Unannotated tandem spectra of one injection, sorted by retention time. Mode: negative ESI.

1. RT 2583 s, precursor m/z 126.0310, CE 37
strong (>30%): 53.046 57.479 101.569 126.031

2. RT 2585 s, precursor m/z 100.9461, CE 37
strong (>30%): 100.946
medium (5-30%): 63.165 68.741 71.997 83.887

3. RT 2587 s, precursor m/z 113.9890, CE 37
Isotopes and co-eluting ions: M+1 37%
strong (>30%): 50.266 88.046 88.375 109.116

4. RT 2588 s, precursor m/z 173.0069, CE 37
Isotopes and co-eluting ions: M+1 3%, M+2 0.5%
strong (>30%): 75.009 154.947

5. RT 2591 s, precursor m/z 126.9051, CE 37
strong (>30%): 126.905

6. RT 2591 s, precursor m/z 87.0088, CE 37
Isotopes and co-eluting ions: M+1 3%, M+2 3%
strong (>30%): 67.596 85.260

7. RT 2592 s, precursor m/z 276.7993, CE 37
strong (>30%): 126.905 276.800
weak (<5%): 72.947 125.099

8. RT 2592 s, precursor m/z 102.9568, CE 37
strong (>30%): 53.918 71.441

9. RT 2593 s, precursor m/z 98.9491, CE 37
strong (>30%): 98.949
weak (<5%): 53.401 60.844 72.600 82.954

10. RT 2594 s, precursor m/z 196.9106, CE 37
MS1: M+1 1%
strong (>30%): 126.905
medium (5-30%): 196.911
weak (<5%): 55.945 154.804

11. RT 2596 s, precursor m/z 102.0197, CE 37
strong (>30%): 61.552 63.351 91.514 93.280

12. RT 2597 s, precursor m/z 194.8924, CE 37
strong (>30%): 126.905
weak (<5%): 194.893

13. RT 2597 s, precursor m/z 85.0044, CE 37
strong (>30%): 73.757 85.004

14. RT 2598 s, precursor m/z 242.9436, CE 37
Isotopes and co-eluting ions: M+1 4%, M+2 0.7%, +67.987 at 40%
strong (>30%): 146.961 174.956
medium (5-30%): 118.967
weak (<5%): 167.136

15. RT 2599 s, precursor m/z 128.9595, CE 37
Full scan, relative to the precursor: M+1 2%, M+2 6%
strong (>30%): 72.360 107.811 107.923 122.793

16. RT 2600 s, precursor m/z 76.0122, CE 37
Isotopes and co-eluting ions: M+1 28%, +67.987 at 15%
strong (>30%): 76.012
medium (5-30%): 51.316 61.185

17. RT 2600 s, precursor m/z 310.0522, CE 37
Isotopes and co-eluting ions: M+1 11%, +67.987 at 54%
strong (>30%): 57.025 102.056 170.044 174.077 232.838

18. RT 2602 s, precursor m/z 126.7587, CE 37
strong (>30%): 126.905
weak (<5%): 127.049

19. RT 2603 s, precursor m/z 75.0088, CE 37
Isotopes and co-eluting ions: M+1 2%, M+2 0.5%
strong (>30%): 75.009
medium (5-30%): 72.993

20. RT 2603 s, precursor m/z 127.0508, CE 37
strong (>30%): 126.905

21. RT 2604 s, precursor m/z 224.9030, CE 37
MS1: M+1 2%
strong (>30%): 126.905

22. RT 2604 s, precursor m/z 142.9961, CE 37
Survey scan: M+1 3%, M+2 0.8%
strong (>30%): 75.009
medium (5-30%): 101.886 103.943 121.885

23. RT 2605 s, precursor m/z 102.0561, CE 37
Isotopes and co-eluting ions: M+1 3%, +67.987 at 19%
strong (>30%): 72.379 102.056

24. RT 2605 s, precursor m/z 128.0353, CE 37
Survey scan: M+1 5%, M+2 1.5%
strong (>30%): 128.036
medium (5-30%): 50.938 62.497 90.320 92.434 96.301 102.547 116.475 117.223 120.929

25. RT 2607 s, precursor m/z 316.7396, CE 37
strong (>30%): 316.740
medium (5-30%): 112.986 126.905
weak (<5%): 58.961 72.075 194.916 276.805

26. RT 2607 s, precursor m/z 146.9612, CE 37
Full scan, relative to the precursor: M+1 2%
strong (>30%): 52.569 54.993 60.859 75.953 101.789

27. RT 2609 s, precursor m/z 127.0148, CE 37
strong (>30%): 126.905

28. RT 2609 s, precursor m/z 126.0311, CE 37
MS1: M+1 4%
strong (>30%): 55.904 57.150 61.762 61.765 64.527 72.022 103.200

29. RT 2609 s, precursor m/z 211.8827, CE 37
strong (>30%): 126.905
medium (5-30%): 52.558 71.082 115.376 122.773 145.320 167.756 196.709

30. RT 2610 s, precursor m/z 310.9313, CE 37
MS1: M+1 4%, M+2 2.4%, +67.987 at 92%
strong (>30%): 174.956
medium (5-30%): 118.968 146.961 305.242

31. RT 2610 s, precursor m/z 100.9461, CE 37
strong (>30%): 100.946
medium (5-30%): 58.170 73.008 97.435

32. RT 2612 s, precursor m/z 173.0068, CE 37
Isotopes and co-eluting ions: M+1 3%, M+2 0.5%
strong (>30%): 75.009 154.947
weak (<5%): 74.987

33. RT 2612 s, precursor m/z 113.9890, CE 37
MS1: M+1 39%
strong (>30%): 54.176 55.637 59.956 68.703 72.777 95.816 104.270

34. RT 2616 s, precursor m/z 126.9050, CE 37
strong (>30%): 126.905

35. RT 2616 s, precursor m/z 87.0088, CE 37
strong (>30%): 57.430 63.771

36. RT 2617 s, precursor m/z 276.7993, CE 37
strong (>30%): 126.905 276.799
medium (5-30%): 71.477
weak (<5%): 55.307 71.473 92.478 97.389 123.205 161.838 252.629

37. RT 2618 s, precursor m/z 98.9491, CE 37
strong (>30%): 98.949
weak (<5%): 55.581 57.755 59.841 65.873 67.886 72.598 76.211 89.605

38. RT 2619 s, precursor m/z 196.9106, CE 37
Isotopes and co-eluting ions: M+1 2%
strong (>30%): 126.905
medium (5-30%): 196.911
weak (<5%): 56.621 74.653 76.058 111.257 115.643 126.278

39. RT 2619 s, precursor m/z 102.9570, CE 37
strong (>30%): 72.737 83.523 97.013

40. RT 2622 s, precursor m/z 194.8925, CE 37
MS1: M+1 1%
strong (>30%): 126.905
weak (<5%): 194.893

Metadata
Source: Mus musculus
Mass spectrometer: Thermo Q Exactive Plus Orbitrap
Study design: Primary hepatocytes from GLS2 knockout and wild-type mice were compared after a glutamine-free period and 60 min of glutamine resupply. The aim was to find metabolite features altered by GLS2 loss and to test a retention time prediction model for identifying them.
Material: primary hepatocytes
Treatment: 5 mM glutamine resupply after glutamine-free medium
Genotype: wild type
Time: 60 min after glutamine
This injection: chromatography: Other; HILICpak VT50 2D column (150 mm x 2.0 mm, 5 µm particle size, Shodex, Japan)
Title: GLS2KO vs WT mouse hepatocytes
Accession: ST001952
